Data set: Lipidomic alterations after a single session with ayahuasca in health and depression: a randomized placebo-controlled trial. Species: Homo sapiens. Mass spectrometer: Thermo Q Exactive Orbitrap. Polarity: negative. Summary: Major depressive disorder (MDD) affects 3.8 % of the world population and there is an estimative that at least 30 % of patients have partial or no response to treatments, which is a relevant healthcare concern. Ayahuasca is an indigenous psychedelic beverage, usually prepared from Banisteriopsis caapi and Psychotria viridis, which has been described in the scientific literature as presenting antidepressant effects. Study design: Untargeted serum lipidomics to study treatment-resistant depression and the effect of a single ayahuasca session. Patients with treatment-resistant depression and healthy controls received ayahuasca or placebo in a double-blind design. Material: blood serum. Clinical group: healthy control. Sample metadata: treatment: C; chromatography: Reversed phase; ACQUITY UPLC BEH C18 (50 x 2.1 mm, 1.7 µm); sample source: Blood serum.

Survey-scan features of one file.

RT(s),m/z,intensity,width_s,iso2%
669,909.5633,3.8e5,18,-
669,289.1657,3.5e5,141,-
669,1007.5837,2.9e5,12,-
669,951.5631,2.7e5,8,-
669,457.2814,2.6e5,9,-
669,1067.5505,2.3e5,7,-
669,301.0776,2.2e5,16,-
670,1042.5291,4.0e5,12,-
670,831.8164,3.5e5,5,-
670,248.0798,2.9e5,11,-
670,300.0806,2.6e5,8,-
670,351.2517,2.3e5,20,-
670,269.1396,1.9e5,5,-
671,980.5632,4.1e5,14,-
671,216.0042,3.0e5,5,-
671,877.5298,2.8e5,17,-
671,401.1812,2.3e5,9,-
671,1004.6071,2.1e5,4,-
671,919.5682,2.8e5,7,-
671,209.9690,2.4e5,7,-
671,216.9889,2.3e5,8,-
671,340.2935,2.1e5,9,-
672,245.1395,2.6e5,7,-
673,962.5543,4.1e5,14,-
673,280.9789,4.0e5,34,-
673,839.5744,3.9e5,19,-
673,961.5522,3.8e5,12,-
673,479.4833,3.8e5,14,-
673,381.3737,3.0e5,6,-
673,101.0608,2.7e5,6,-
673,1043.5281,2.6e5,6,-
673,325.2011,2.3e5,9,-
673,445.2073,1.9e5,8,-
674,842.5924,3.6e5,14,-
674,1003.6056,3.5e5,15,-
674,873.5873,3.2e5,11,-
674,982.5617,3.0e5,12,-
674,403.2699,2.6e5,9,-
674,345.1918,2.6e5,19,-
674,309.1736,2.6e5,9,-
674,854.5381,2.3e5,6,-
674,977.9217,2.3e5,14,-
674,394.1744,2.3e5,14,-
674,102.8504,1.8e5,9,-
674,702.5962,3.6e5,16,-
674,800.5560,2.9e5,24,-
674,971.8318,2.3e5,11,-
674,341.2231,2.0e5,6,-
675,459.2238,2.5e5,7,-
675,285.1345,2.4e5,15,-
676,358.9617,3.2e5,47,-
676,801.5514,3.0e5,14,-
676,377.9667,2.4e5,34,-
676,327.1447,2.4e5,6,-
676,385.1877,2.3e5,6,-
676,521.5301,2.1e5,4,-
676,141.0617,2.0e5,14,-
677,343.2123,3.3e5,19,-
677,1113.5684,3.3e5,9,-
677,429.2129,3.3e5,9,-
677,898.6112,4.2e5,7,-
677,849.6315,4.1e5,17,-
677,963.5511,3.5e5,18,-
677,475.1745,2.1e5,26,-
677,137.0607,1.7e5,11,-
678,871.5931,3.6e5,9,-
678,549.5248,2.8e5,74,-
678,355.1761,2.5e5,5,-
678,509.3532,2.5e5,5,-
679,238.9895,2.4e5,3,-
679,202.0293,4.1e5,11,-
679,473.2388,2.9e5,15,-
680,1112.5691,2.4e5,7,-
680,851.6329,2.0e5,6,-
680,264.1604,2.0e5,9,-
681,373.2234,2.9e5,5,-
681,170.9112,2.8e5,11,-
681,756.5681,2.8e5,9,-
681,700.6175,2.8e5,14,-
681,465.9869,2.1e5,7,-
682,447.2710,3.3e5,18,-
682,285.0264,3.0e5,3,-
682,464.0157,2.9e5,19,-
682,311.2594,2.1e5,5,-
682,216.9176,2.0e5,11,-
682,501.2706,1.8e5,14,-
682,980.6045,3.9e5,14,-
682,843.8535,2.7e5,9,-
682,483.1728,2.2e5,4,-
683,133.9917,3.0e5,27,-
683,407.2826,1.9e5,7,-
683,351.2519,1.8e5,5,-
684,125.0431,3.3e5,59,-
684,850.6328,3.2e5,18,-
684,302.9990,3.2e5,50,-
684,844.8569,3.1e5,4,-
684,687.3633,2.7e5,4,-
684,287.0446,2.6e5,23,-
684,337.2055,2.6e5,7,-
684,378.9850,2.2e5,5,-
